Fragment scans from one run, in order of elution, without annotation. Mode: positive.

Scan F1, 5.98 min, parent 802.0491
{184.0733, 16%},{219.1742, 34%},{220.1774, 9%},{619.4725, 6%},{743.4631, 7%}
{744.5540, 100%},{756.5460, 3%},{785.5349, 6%},{802.0494, 16%}

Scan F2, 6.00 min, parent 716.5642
{184.0731, 17%},{252.2671, 1%},{264.2690, 9%},{282.2790, 1%},{506.4931, 3%}
{518.4927, 13%},{520.5115, 2%},{536.5066, 15%},{554.5165, 2%},{698.5582, 43%}
{716.5627, 100%}

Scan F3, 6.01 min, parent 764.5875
{184.0732, 48%},{337.2756, 6%},{579.5353, 4%},{617.1802, 3%},{623.5059, 100%}
{706.5436, 27%},{751.5725, 6%}

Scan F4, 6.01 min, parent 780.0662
{184.0734, 100%},{595.4717, 5%},{596.4739, 19%},{597.4810, 17%},{720.4698, 18%}
{721.4728, 23%},{778.5350, 4%}

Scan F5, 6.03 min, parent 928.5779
{651.5348, 100%},{911.5605, 18%}

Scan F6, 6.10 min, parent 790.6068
{184.0739, 19%},{369.3507, 98%},{386.3724, 3%},{404.3874, 37%},{649.5049, 4%}
{732.5552, 100%}

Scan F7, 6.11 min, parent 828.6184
{146.9806, 3%},{623.5032, 11%},{645.4860, 73%},{769.4788, 100%},{825.9155, 4%}

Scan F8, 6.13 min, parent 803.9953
{184.0729, 100%},{185.0771, 9%},{219.1735, 9%},{220.1814, 6%},{621.4703, 11%}
{745.4886, 6%},{782.5720, 36%},{782.6170, 5%},{783.5821, 53%},{783.6065, 7%}
{784.5511, 18%},{784.5789, 23%},{785.5973, 3%},{801.9943, 11%}

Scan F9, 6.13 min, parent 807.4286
{86.0973, 5%},{124.9996, 11%},{184.0725, 100%},{184.8564, 4%},{184.9626, 4%}
{185.0744, 36%},{496.3407, 4%},{497.3428, 5%},{551.3310, 3%},{624.5081, 3%}
{805.0010, 29%}

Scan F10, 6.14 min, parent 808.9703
{86.0975, 3%},{125.0001, 8%},{184.0731, 100%},{185.0759, 49%},{186.0777, 27%}
{497.3401, 3%},{806.0023, 12%}

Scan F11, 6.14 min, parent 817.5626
{184.0736, 21%},{645.4862, 14%},{646.4901, 3%},{769.4792, 17%},{770.4846, 3%}
{806.5723, 100%},{807.5747, 25%},{808.5793, 5%},{809.5861, 4%},{810.5890, 3%}

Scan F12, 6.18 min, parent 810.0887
{124.9996, 4%},{184.0730, 100%},{185.0759, 35%},{186.0774, 24%},{187.0804, 4%}
{806.5701, 3%},{808.0015, 3%}

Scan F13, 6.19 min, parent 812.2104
{184.0732, 12%},{185.0768, 3%},{186.0774, 2%},{341.3034, 8%},{627.5338, 100%}
{756.5571, 3%},{782.5784, 5%},{783.5756, 5%},{806.5637, 2%},{806.5995, 3%}
{807.5815, 3%}

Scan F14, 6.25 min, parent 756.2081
{184.0741, 100%}

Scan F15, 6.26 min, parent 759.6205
{86.0969, 5%},{124.9994, 11%},{166.0624, 2%},{184.0722, 100%},{184.8567, 9%}
{184.9618, 5%},{185.0743, 43%},{496.3412, 4%},{497.3436, 6%},{503.3319, 3%}
{576.5065, 4%},{757.1536, 26%}

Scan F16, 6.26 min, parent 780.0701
{146.9798, 3%},{184.0722, 42%},{185.0770, 7%},{575.5055, 8%},{597.4862, 37%}
{721.4799, 46%},{758.5698, 61%},{759.5734, 100%},{760.5787, 44%},{761.5932, 2%}
{778.0586, 4%}

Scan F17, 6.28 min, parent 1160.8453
{184.0734, 12%},{597.4868, 4%},{721.4702, 5%},{745.4907, 2%},{758.5680, 65%}
{759.5403, 4%},{759.5760, 26%},{780.5440, 100%},{781.5554, 51%},{782.5706, 41%}
{783.5745, 18%},{804.5497, 46%},{805.5541, 31%},{1160.8407, 52%}

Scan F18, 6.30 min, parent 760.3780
{86.0975, 3%},{124.9999, 7%},{184.0729, 100%},{185.0755, 54%},{186.0772, 32%}
{497.3429, 3%},{498.3442, 3%},{758.1535, 14%}

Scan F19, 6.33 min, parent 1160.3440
{184.0732, 6%},{597.4914, 3%},{621.4859, 2%},{721.4864, 6%},{758.5721, 52%}
{759.5550, 3%},{759.5884, 5%},{780.5566, 100%},{781.5544, 34%},{782.5687, 33%}
{783.5935, 3%},{804.5573, 44%},{805.5493, 4%},{1160.3403, 58%}

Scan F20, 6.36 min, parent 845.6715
{184.0725, 10%},{758.5688, 100%},{786.5898, 4%},{787.5966, 23%}

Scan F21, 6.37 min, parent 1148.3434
{184.0725, 13%},{597.4854, 14%},{721.4730, 13%},{746.5749, 17%},{758.5615, 80%}
{758.5895, 81%},{759.5401, 17%},{759.5934, 13%},{780.5434, 100%},{781.5547, 27%}
{806.5597, 10%},{807.5621, 10%},{808.5992, 12%},{1148.3401, 45%}

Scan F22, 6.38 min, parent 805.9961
{146.9813, 5%},{184.0732, 96%},{185.0763, 3%},{601.5184, 10%},{623.5015, 53%}
{746.4948, 2%},{747.4932, 73%},{780.5507, 4%},{781.5718, 2%},{784.5876, 82%}
{785.5909, 100%},{786.5917, 30%},{803.9956, 5%}

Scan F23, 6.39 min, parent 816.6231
{184.0731, 15%},{758.5719, 100%},{808.5888, 11%}

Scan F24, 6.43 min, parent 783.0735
{124.9995, 2%},{184.0730, 100%},{185.0766, 10%},{758.5729, 6%},{759.5768, 6%}
{780.5549, 8%},{781.0742, 2%},{781.5590, 6%},{783.0708, 3%}

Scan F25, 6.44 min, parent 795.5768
{184.0732, 19%},{601.5214, 2%},{623.5012, 12%},{624.5059, 2%},{626.5188, 3%}
{747.4964, 13%},{748.4990, 3%},{784.5903, 100%},{785.5871, 23%},{795.5848, 53%}

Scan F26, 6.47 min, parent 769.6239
{579.5377, 14%},{580.5400, 100%},{752.5563, 9%}

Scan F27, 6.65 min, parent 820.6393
{184.0729, 38%},{185.0762, 6%},{186.0771, 3%},{637.5151, 2%},{761.5104, 3%}
{761.5891, 14%},{762.5920, 100%},{782.5704, 5%}

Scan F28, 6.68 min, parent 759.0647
{124.9982, 2%},{184.0725, 100%},{185.0756, 13%}

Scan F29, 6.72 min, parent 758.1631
{124.9993, 2%},{184.0732, 100%},{185.0769, 8%},{740.6164, 3%}

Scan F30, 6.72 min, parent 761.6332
{86.0975, 4%},{124.9997, 10%},{184.0725, 100%},{184.8566, 6%},{184.9609, 6%}
{185.0746, 41%},{496.3406, 4%},{497.3435, 5%},{505.3490, 2%},{578.5206, 3%}
{759.1631, 23%}

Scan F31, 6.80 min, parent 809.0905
{146.9809, 14%},{184.0733, 83%},{603.5341, 17%},{604.5453, 18%},{625.5150, 74%}
{626.5207, 62%},{649.5244, 12%},{749.5124, 67%},{750.5131, 97%},{761.5922, 12%}
{783.5928, 10%},{786.6057, 100%},{787.6060, 14%},{789.6202, 11%}

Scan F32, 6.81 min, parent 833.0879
{146.9803, 6%},{184.0735, 12%},{627.5447, 4%},{628.5408, 6%},{649.5203, 80%}
{650.5225, 80%},{773.5126, 60%},{774.5184, 100%},{808.5970, 4%},{810.6074, 20%}
{811.6006, 8%},{812.6182, 7%},{813.6028, 4%},{833.0901, 13%}

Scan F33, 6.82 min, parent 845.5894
{184.0725, 10%},{786.6023, 10%},{787.6050, 100%},{834.6009, 3%}

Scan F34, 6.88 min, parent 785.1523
{184.0723, 100%},{185.0743, 11%},{783.0788, 6%}

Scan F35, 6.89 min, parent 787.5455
{86.0969, 4%},{124.9995, 10%},{184.0721, 100%},{184.8565, 6%},{184.9614, 5%}
{185.0743, 38%},{503.3308, 2%},{524.3712, 4%},{525.3754, 6%},{604.5388, 4%}
{785.0963, 27%}

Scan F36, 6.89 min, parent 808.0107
{146.9809, 2%},{184.0727, 30%},{185.0758, 3%},{603.5345, 7%},{625.5137, 28%}
{749.5128, 38%},{786.6043, 76%},{787.6046, 100%},{788.6039, 32%}

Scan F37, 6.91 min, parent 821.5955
{184.0724, 96%},{185.0762, 16%},{649.5236, 17%},{650.5122, 8%},{773.5021, 12%}
{786.5915, 14%},{787.6106, 24%},{788.6158, 17%},{789.6152, 8%},{808.5867, 12%}
{809.5880, 19%},{810.5997, 100%},{811.6068, 10%},{813.6354, 6%}

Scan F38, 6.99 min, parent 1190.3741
{184.0733, 6%},{774.6078, 14%},{775.6007, 4%},{786.6055, 99%},{787.6036, 16%}
{788.5873, 10%},{796.5707, 12%},{797.5930, 8%},{798.5879, 4%},{808.5904, 100%}
{809.5876, 21%},{810.5926, 11%},{834.6097, 5%},{1190.3770, 100%}

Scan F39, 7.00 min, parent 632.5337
{95.0883, 5%},{121.1019, 5%},{163.1523, 4%},{243.2172, 11%},{261.2128, 8%}
{261.2227, 4%},{308.2931, 4%},{317.2539, 8%},{333.2480, 4%},{335.2581, 65%}
{337.2758, 96%},{597.4635, 5%},{597.4894, 56%},{615.4968, 100%}

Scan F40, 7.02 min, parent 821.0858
{184.0715, 29%},{185.0760, 4%},{749.5121, 2%},{808.5869, 14%},{809.5922, 4%}
{810.5966, 6%},{811.6086, 7%},{812.6212, 100%},{813.6155, 12%},{813.6559, 2%}
{821.0753, 4%}

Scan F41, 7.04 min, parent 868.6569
{184.0723, 11%},{810.6016, 100%},{811.6077, 3%},{812.6110, 13%},{868.6606, 68%}

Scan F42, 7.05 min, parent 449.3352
{59.0619, 46%},{406.3820, 5%},{407.3831, 27%},{419.3110, 8%},{431.4275, 11%}
{449.3408, 100%}

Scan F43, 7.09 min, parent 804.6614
{184.0728, 15%},{413.2736, 3%},{414.2723, 2%},{621.4962, 3%},{635.5500, 4%}
{746.6082, 100%},{800.6179, 2%}

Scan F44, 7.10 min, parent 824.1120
{124.9978, 2%},{184.0729, 100%},{185.0755, 5%},{651.5325, 7%},{652.5303, 3%}
{775.5262, 9%},{776.5309, 8%},{812.6201, 58%},{813.6212, 65%},{814.6209, 8%}
{821.9847, 4%},{824.1093, 16%}

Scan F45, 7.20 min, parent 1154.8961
{184.0713, 10%},{603.4274, 8%},{725.5327, 6%},{762.6027, 88%},{763.6022, 67%}
{764.5779, 16%},{764.6224, 7%},{784.5834, 100%},{785.5888, 61%},{786.5739, 9%}
{786.6077, 5%},{822.5851, 3%},{1137.8003, 4%},{1154.9015, 97%}

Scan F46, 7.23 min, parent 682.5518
{131.0835, 3%},{227.1825, 5%},{267.2092, 3%},{287.2447, 3%},{293.2293, 6%}
{311.2395, 8%},{337.2730, 100%},{361.2742, 16%},{385.2749, 14%},{622.3016, 3%}
{647.5032, 18%},{647.5274, 7%},{665.4410, 3%},{665.5162, 33%}

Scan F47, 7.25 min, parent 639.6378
{88.1121, 31%},{223.0522, 3%},{264.2754, 9%},{279.1102, 2%},{282.2781, 4%}
{509.1978, 4%},{534.5298, 29%},{552.5266, 14%},{552.5621, 5%},{566.3542, 8%}
{604.5029, 3%},{622.3104, 33%},{622.4253, 3%},{639.6431, 100%}

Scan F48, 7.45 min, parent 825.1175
{184.0732, 92%},{185.0759, 9%},{631.5759, 3%},{653.5510, 6%},{777.5250, 3%}
{777.5552, 6%},{789.6279, 3%},{795.6362, 3%},{807.6744, 3%},{810.6334, 3%}
{811.5992, 5%},{814.6359, 100%},{815.6514, 4%},{825.1213, 23%}

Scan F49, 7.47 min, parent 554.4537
{161.1304, 2%},{257.2282, 3%},{369.3517, 100%},{536.5278, 11%},{537.4423, 6%}
{537.5179, 3%},{554.4604, 30%}

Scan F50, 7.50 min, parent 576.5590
{89.0597, 1%},{133.0872, 3%},{177.1097, 1%},{195.1231, 18%},{205.0829, 1%}
{207.1007, 1%},{236.2380, 1%},{279.1650, 1%},{280.1626, 2%},{281.1679, 2%}
{363.3050, 1%},{377.3204, 4%},{391.3432, 1%},{576.5527, 100%}

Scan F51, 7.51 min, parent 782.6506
{184.0730, 40%},{236.2374, 2%},{264.2699, 18%},{572.5723, 3%},{584.5800, 13%}
{599.5125, 3%},{602.5888, 42%},{620.5973, 6%},{641.5818, 17%},{723.4970, 8%}
{723.5387, 2%},{764.6455, 100%},{780.0994, 3%}

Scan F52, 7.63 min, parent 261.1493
{71.9524, 18%},{98.9746, 100%},{158.9927, 47%},{159.0318, 7%},{160.0007, 13%}
{160.0168, 27%},{160.0356, 20%},{226.1754, 32%},{244.1418, 8%}

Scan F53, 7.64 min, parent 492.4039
{60.0842, 3%},{102.1283, 100%},{149.0199, 6%},{355.0092, 3%},{369.0210, 3%}
{397.0790, 3%},{411.0998, 9%},{475.1901, 6%},{492.4051, 57%}

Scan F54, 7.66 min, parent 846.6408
{184.0723, 18%},{787.5765, 3%},{787.6753, 6%},{788.6747, 100%},{846.6450, 72%}

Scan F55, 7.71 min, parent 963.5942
{301.1511, 6%},{604.5981, 11%},{685.4377, 100%},{813.7000, 2%},{946.7208, 6%}
{946.7370, 5%},{963.6055, 35%}

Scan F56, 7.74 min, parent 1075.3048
{341.0294, 3%},{355.0732, 4%},{371.0962, 5%},{372.0943, 5%},{429.0956, 3%}
{430.0928, 4%},{445.1200, 3%},{685.4356, 4%},{685.4492, 3%},{809.6875, 3%}
{1015.6451, 4%},{1040.2505, 2%},{1040.3025, 6%},{1075.3134, 100%}

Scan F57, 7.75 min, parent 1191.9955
{184.0724, 6%},{750.5751, 3%},{787.6730, 100%},{788.6725, 18%},{809.6497, 54%}
{810.6401, 3%},{810.6666, 6%},{1192.0040, 31%}

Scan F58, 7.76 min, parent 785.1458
{86.0944, 5%},{123.0905, 5%},{184.0718, 100%},{185.0779, 9%},{602.5251, 6%}
{623.6081, 6%},{642.6016, 26%},{642.6388, 10%},{643.6014, 67%},{644.5922, 92%}
{726.5471, 5%},{760.5711, 8%},{780.5663, 5%},{783.0975, 10%}

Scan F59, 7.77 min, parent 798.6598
{149.0211, 4%},{184.0727, 29%},{391.2870, 29%},{626.5795, 10%},{657.5897, 3%}
{750.5815, 24%},{751.5881, 6%},{780.6625, 6%},{786.5821, 2%},{787.6721, 100%}
{788.6771, 24%}

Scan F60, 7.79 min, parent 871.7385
{184.0724, 11%},{811.6619, 4%},{813.6862, 100%},{871.7391, 22%}

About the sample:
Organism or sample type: Mus musculus
Study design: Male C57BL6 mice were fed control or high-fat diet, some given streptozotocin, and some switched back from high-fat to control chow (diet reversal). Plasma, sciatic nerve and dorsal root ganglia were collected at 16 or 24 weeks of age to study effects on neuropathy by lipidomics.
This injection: material: plasma; strain: C57BL/6; treatment: high-fat diet plus streptozotocin; time: 16 weeks of age
Title: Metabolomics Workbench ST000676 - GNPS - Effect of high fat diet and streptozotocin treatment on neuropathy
